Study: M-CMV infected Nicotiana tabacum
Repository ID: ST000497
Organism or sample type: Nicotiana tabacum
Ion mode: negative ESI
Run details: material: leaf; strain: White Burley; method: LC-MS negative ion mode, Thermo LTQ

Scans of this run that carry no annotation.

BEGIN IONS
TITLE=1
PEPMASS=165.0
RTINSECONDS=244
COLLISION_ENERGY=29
60.0 78
60.9 61
73.7 233
74.8 195
75.8 82
83.9 90
86.8 79
90.8 82
92.9 261
99.9 89
100.8 269
101.9 65
102.9 130
103.9 92
117.9 86
119.0 77
119.9 95
120.9 256
131.7 70
132.9 406
133.9 74
135.9 202
136.8 999
146.9 796
148.8 847
150.0 130
151.1 66
165.0 323
END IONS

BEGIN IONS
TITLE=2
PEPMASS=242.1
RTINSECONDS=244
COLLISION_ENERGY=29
181.1 627
182.1 72
225.0 999
226.0 136
END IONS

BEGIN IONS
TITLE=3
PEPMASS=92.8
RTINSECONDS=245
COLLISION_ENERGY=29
91.8 138
92.8 999
END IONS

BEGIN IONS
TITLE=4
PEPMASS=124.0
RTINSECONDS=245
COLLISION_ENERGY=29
59.8 88
61.8 898
79.1 189
79.8 749
90.9 88
91.8 41
103.7 55
104.9 207
105.8 42
123.9 999
END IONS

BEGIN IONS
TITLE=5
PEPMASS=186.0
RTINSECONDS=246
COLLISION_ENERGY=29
72.7 43
89.8 75
90.7 122
91.7 259
92.7 179
105.0 47
115.0 54
115.9 145
116.9 122
121.9 170
122.8 124
123.8 374
125.0 247
134.7 75
135.7 95
140.8 247
141.9 74
145.9 98
146.9 327
148.0 354
148.9 115
153.8 64
154.8 132
165.1 47
166.0 352
167.1 999
168.1 527
169.0 53
END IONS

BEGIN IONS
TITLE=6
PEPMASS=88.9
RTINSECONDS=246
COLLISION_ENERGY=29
70.9 1
88.8 999
END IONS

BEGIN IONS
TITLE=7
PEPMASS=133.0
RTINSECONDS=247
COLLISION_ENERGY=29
88.0 6
88.9 9
100.9 16
104.9 6
114.7 53
132.9 999
END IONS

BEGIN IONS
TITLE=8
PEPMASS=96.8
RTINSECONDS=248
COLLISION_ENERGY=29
52.7 33
96.8 999
END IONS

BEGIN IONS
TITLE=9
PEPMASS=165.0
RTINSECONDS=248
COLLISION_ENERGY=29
59.8 47
60.8 86
70.9 52
73.7 251
74.8 161
75.8 63
83.9 62
86.7 85
91.8 62
92.8 187
99.9 63
100.8 233
101.8 180
103.1 110
117.2 46
117.9 53
120.3 65
120.9 247
131.8 156
132.8 298
133.9 67
135.9 209
136.9 999
146.8 594
148.1 100
148.8 601
149.8 97
165.0 309
END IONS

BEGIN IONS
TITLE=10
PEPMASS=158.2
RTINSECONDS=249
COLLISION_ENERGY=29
157.0 56
158.0 999
END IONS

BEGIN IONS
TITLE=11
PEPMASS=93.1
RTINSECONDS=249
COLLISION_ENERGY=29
73.9 999
END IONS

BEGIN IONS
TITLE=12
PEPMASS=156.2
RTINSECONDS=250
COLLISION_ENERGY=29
137.1 6
156.1 999
END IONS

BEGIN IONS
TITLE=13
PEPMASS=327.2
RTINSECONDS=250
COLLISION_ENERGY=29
155.0 39
165.0 36
171.1 222
177.1 21
183.1 27
185.1 32
193.1 43
197.2 21
209.1 169
210.2 36
211.1 483
212.2 38
221.0 155
227.1 22
229.1 999
230.2 108
239.1 143
247.2 59
273.2 55
291.2 560
292.2 98
309.1 221
310.2 36
END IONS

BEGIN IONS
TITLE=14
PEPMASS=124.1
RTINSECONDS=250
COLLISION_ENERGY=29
59.8 84
61.8 326
79.7 171
80.8 44
90.8 31
96.9 60
105.0 75
123.8 999
END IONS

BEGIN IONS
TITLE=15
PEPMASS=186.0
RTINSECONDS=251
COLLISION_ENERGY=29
88.9 65
89.9 54
90.9 184
91.9 204
92.9 157
94.0 107
110.6 49
114.9 48
115.9 105
116.9 118
121.8 124
122.8 109
124.0 274
124.9 223
134.9 82
135.9 72
140.4 79
141.2 163
142.9 44
145.7 86
147.0 450
147.9 346
148.8 108
154.9 106
156.0 46
165.8 338
166.9 999
168.0 506
END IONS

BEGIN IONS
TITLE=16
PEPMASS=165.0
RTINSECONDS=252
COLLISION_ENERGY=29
60.8 90
73.8 266
74.9 192
75.9 113
83.9 90
86.9 126
90.7 69
92.8 293
99.7 136
100.8 349
101.7 408
102.8 65
114.9 94
117.9 68
120.0 133
121.0 301
131.9 150
132.9 558
133.9 132
135.2 115
136.0 421
137.0 820
137.9 65
146.8 999
147.8 74
148.9 839
149.8 107
164.9 422
END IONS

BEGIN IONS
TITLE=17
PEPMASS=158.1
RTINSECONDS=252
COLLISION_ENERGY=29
157.1 128
158.1 999
END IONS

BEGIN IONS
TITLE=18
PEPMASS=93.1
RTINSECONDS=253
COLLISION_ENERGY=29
61.1 1
73.9 2
92.9 999
END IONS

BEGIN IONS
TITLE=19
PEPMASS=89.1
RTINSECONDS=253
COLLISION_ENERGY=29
87.8 147
88.8 999
END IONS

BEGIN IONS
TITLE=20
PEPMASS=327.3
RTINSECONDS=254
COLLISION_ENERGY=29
155.0 23
171.0 999
172.1 78
200.0 27
201.0 164
203.0 22
209.1 39
211.1 147
221.0 90
227.1 30
229.1 246
239.1 102
247.2 33
257.3 24
273.3 38
283.1 27
291.2 305
292.2 81
306.7 41
309.1 249
310.2 45
313.3 25
END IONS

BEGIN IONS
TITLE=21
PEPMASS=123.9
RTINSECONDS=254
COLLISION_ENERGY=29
59.7 140
61.8 999
76.7 29
79.1 106
79.7 529
90.8 121
91.8 40
92.9 30
96.0 43
96.9 27
104.9 66
105.9 32
123.8 971
END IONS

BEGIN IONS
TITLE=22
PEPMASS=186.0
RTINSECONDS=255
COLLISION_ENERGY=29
89.8 77
90.8 190
91.7 145
92.9 189
114.7 48
115.9 112
116.8 124
121.8 100
122.8 136
123.9 392
124.9 379
135.0 66
135.9 60
141.0 269
141.9 130
145.9 127
147.0 400
147.9 391
149.0 80
154.1 81
155.0 122
156.0 47
165.0 65
165.8 243
166.9 999
167.9 543
168.9 62
185.9 93
END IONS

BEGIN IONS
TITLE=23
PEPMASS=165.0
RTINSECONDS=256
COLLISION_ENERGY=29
59.8 73
60.8 97
73.9 252
74.9 197
86.7 137
90.9 119
92.9 302
99.9 72
100.8 313
101.7 195
102.8 70
103.8 72
106.6 82
118.1 127
119.0 97
120.2 91
121.0 417
121.8 78
131.9 82
132.8 384
134.1 82
135.9 310
136.9 999
146.9 869
147.9 92
148.8 858
149.9 74
165.0 478
END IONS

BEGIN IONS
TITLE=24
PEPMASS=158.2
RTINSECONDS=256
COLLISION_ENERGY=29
157.1 135
158.1 999
END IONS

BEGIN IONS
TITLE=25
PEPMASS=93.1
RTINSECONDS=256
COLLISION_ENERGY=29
60.9 1
61.9 1
73.9 2
92.8 999
END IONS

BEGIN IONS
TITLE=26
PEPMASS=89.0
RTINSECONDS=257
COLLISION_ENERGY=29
87.9 280
88.8 999
END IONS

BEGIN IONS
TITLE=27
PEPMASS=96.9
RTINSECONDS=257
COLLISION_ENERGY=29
52.6 37
96.9 999
END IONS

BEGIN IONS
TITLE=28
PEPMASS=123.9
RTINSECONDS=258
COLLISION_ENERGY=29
59.8 78
60.9 47
61.8 738
79.7 655
83.0 18
90.7 75
96.8 47
104.9 260
123.9 999
END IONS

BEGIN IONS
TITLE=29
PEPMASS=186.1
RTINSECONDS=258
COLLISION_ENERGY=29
88.9 58
89.9 61
90.7 100
91.8 233
92.8 157
104.8 69
115.1 75
115.9 145
116.9 89
121.7 139
122.9 142
123.9 473
124.8 324
135.1 112
136.0 82
140.9 156
141.9 58
145.9 143
146.9 400
147.8 338
148.9 122
153.8 60
154.9 140
165.8 330
166.9 999
167.8 530
168.9 79
186.0 64
END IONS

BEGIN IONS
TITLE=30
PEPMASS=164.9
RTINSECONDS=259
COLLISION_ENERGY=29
60.8 86
73.1 75
73.8 353
74.8 167
75.8 154
86.7 238
90.9 89
91.9 72
92.8 327
99.8 87
100.9 323
101.8 251
102.8 95
117.9 93
118.8 97
119.8 85
121.0 330
121.9 81
131.4 120
132.8 612
133.9 86
135.7 350
136.8 999
147.0 898
148.0 230
148.9 890
150.1 89
165.1 481
END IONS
